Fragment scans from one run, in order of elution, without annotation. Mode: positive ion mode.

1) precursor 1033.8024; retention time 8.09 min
m/z=643.5258 | intensity=100 / m/z=1033.7982 | intensity=37 / m/z=413.2666 | intensity=33

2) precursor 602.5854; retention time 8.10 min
m/z=602.5812 | intensity=100 / m/z=262.2528 | intensity=35 / m/z=567.5220 | intensity=12 / m/z=584.5785 | intensity=8 / m/z=280.2659 | intensity=6 / m/z=572.5667 | intensity=3 / m/z=327.2855 | intensity=3 / m/z=314.2776 | intensity=2 / m/z=236.2394 | intensity=2 / m/z=329.2989 | intensity=2 / m/z=250.2589 | intensity=2 / m/z=264.2728 | intensity=2 / m/z=529.4845 | intensity=1

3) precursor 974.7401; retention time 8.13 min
m/z=974.7426 | intensity=100 / m/z=956.7421 | intensity=65 / m/z=632.6307 | intensity=52 / m/z=614.6183 | intensity=11 / m/z=650.6279 | intensity=11 / m/z=897.5917 | intensity=9 / m/z=916.6760 | intensity=7 / m/z=264.2651 | intensity=7 / m/z=957.5892 | intensity=6 / m/z=914.6081 | intensity=5 / m/z=650.6602 | intensity=5 / m/z=878.6951 | intensity=5 / m/z=614.6393 | intensity=4 / m/z=802.6773 | intensity=4

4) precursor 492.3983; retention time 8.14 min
m/z=102.1290 | intensity=100 / m/z=492.4011 | intensity=70 / m/z=475.3002 | intensity=26 / m/z=363.1750 | intensity=25 / m/z=419.2264 | intensity=14 / m/z=475.2833 | intensity=12 / m/z=307.1056 | intensity=12 / m/z=419.3506 | intensity=9 / m/z=409.2474 | intensity=9 / m/z=475.4135 | intensity=8 / m/z=101.1160 | intensity=7 / m/z=149.0595 | intensity=7 / m/z=100.1143 | intensity=5 / m/z=107.0525 | intensity=5

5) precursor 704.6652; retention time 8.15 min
m/z=184.0729 | intensity=100 / m/z=704.6620 | intensity=73 / m/z=185.0775 | intensity=17 / m/z=687.5388 | intensity=9 / m/z=59.0648 | intensity=8 / m/z=370.3534 | intensity=7 / m/z=369.3472 | intensity=7 / m/z=125.0015 | intensity=6 / m/z=702.3771 | intensity=5

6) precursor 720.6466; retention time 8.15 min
m/z=720.6437 | intensity=100 / m/z=184.0733 | intensity=48 / m/z=579.5294 | intensity=37 / m/z=369.3497 | intensity=30 / m/z=100.1122 | intensity=28 / m/z=370.3562 | intensity=21 / m/z=579.5521 | intensity=16 / m/z=352.2263 | intensity=9 / m/z=605.5461 | intensity=6 / m/z=317.2114 | intensity=6 / m/z=703.5745 | intensity=6 / m/z=351.2304 | intensity=6 / m/z=351.2114 | intensity=5 / m/z=660.4890 | intensity=4

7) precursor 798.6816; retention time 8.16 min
m/z=780.6704 | intensity=100 / m/z=184.0733 | intensity=47 / m/z=618.6157 | intensity=42 / m/z=391.2843 | intensity=24 / m/z=264.2681 | intensity=16 / m/z=600.5998 | intensity=10 / m/z=149.0235 | intensity=8 / m/z=636.6252 | intensity=7 / m/z=250.2541 | intensity=5

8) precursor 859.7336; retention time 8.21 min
m/z=801.6790 | intensity=100 / m/z=859.7261 | intensity=18 / m/z=184.0725 | intensity=16

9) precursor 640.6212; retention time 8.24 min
m/z=640.6166 | intensity=100 / m/z=605.5426 | intensity=79 / m/z=622.6111 | intensity=38 / m/z=341.3033 | intensity=23 / m/z=339.2887 | intensity=17 / m/z=340.2884 | intensity=4 / m/z=604.5949 | intensity=4 / m/z=623.5489 | intensity=3

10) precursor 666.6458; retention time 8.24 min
m/z=666.6381 | intensity=100 / m/z=631.5609 | intensity=39 / m/z=648.6275 | intensity=11 / m/z=311.2942 | intensity=10 / m/z=369.3375 | intensity=8 / m/z=337.2725 | intensity=4 / m/z=59.0635 | intensity=3 / m/z=649.5677 | intensity=3

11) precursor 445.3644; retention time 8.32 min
m/z=445.3614 | intensity=100 / m/z=417.3664 | intensity=28 / m/z=427.3428 | intensity=22 / m/z=316.1637 | intensity=10 / m/z=139.0773 | intensity=10 / m/z=428.3850 | intensity=9 / m/z=197.0852 | intensity=8 / m/z=307.2938 | intensity=8 / m/z=185.1194 | intensity=6 / m/z=428.3053 | intensity=4 / m/z=83.0901 | intensity=4 / m/z=186.1202 | intensity=4 / m/z=93.0773 | intensity=3 / m/z=315.1819 | intensity=3

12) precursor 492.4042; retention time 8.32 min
m/z=102.1291 | intensity=100 / m/z=492.4041 | intensity=47 / m/z=475.2973 | intensity=15 / m/z=363.1727 | intensity=14 / m/z=419.2335 | intensity=13 / m/z=307.1142 | intensity=7 / m/z=100.1157 | intensity=4

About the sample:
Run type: pooled QC
Data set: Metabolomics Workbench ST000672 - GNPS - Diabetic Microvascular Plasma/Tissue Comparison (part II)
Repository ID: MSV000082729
